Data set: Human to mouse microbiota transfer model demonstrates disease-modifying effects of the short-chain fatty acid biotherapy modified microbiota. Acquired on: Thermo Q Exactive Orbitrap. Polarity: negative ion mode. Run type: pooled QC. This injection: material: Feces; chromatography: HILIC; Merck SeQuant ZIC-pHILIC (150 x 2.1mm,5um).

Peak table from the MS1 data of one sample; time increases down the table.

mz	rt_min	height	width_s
1037.776	3.32	2.0e5	11
684.546	3.32	1.8e5	28
117.019	3.32	1.2e5	5
295.264	3.33	2.7e5	35
728.524	3.33	2.6e5	17
645.448	3.33	1.4e5	26
94.292	3.35	3.4e5	19
752.553	3.35	2.9e5	26
726.507	3.35	2.7e5	25
121.029	3.35	2.6e5	67
87.618	3.35	2.0e5	7
94.403	3.35	1.9e5	9
85.173	3.35	1.2e5	30
254.220	3.36	3.2e5	26
393.262	3.36	2.6e5	5
266.151	3.36	2.5e5	15
277.144	3.36	2.4e5	13
94.067	3.36	2.1e5	14
307.264	3.36	2.0e5	15
281.217	3.36	2.0e5	14
808.571	3.36	1.7e5	12
94.179	3.36	1.3e5	26
309.280	3.38	2.9e5	26
780.539	3.38	2.8e5	12
1013.773	3.38	2.5e5	19
851.612	3.39	2.9e5	20
161.045	3.39	1.8e5	21
566.550	3.39	1.3e5	29
778.572	3.41	3.9e5	26
90.953	3.41	2.8e5	18
619.584	3.41	2.0e5	46
769.559	3.41	1.7e5	19
299.259	3.42	2.0e5	24
845.641	3.42	1.4e5	10
887.561	3.42	1.4e5	7
143.035	3.42	1.4e5	64
295.227	3.44	2.6e5	15
690.501	3.44	2.2e5	12
90.971	3.44	2.0e5	11
651.521	3.44	1.8e5	13
1010.749	3.44	1.5e5	10
101.024	3.44	1.1e5	35
620.597	3.45	3.1e5	56
336.327	3.45	3.1e5	30
87.618	3.45	2.0e5	9
667.060	3.45	1.2e5	8
132.868	3.45	9.5e4	8
649.631	3.47	3.1e5	33
228.205	3.47	2.9e5	20
221.082	3.47	2.7e5	62
270.252	3.47	2.4e5	26
309.172	3.47	2.2e5	36
848.516	3.47	1.7e5	5
309.222	3.47	1.5e5	13
239.201	3.47	1.5e5	15
806.491	3.47	1.4e5	43
297.243	3.48	2.8e5	24
225.185	3.48	2.5e5	17
727.521	3.48	2.1e5	16
385.117	3.48	2.0e5	24
904.550	3.48	1.9e5	24
632.595	3.48	1.5e5	39
593.515	3.48	1.3e5	26
92.065	3.48	1.2e5	26
277.181	3.50	3.6e5	16
871.657	3.50	2.4e5	24
380.255	3.50	1.3e5	5
796.564	3.51	3.2e5	24
779.578	3.51	2.3e5	16
129.055	3.51	1.6e5	8
484.276	3.51	1.6e5	7
236.105	3.53	3.4e5	22
735.528	3.53	2.7e5	39
269.212	3.53	2.0e5	18
271.227	3.53	1.9e5	21
213.186	3.53	1.7e5	16
109.040	3.53	1.7e5	13
656.516	3.53	1.6e5	16
252.073	3.54	2.6e5	14
800.548	3.54	1.9e5	8
619.531	3.54	1.6e5	37
220.147	3.54	1.5e5	55
253.144	3.54	1.0e5	4
418.168	3.56	3.8e5	64
524.298	3.56	3.2e5	33
242.220	3.56	2.9e5	26
796.510	3.56	1.8e5	18
90.061	3.56	1.7e5	5
781.542	3.56	1.4e5	4
195.139	3.56	1.0e5	9
241.072	3.57	2.7e5	13
621.600	3.57	2.1e5	17
388.154	3.57	1.2e5	14
236.095	3.59	1.7e5	8
87.618	3.59	1.4e5	15
453.334	3.59	1.2e5	26
94.291	3.61	2.5e5	9
758.568	3.61	1.3e5	10
729.527	3.61	1.3e5	11
137.024	3.61	1.3e5	38
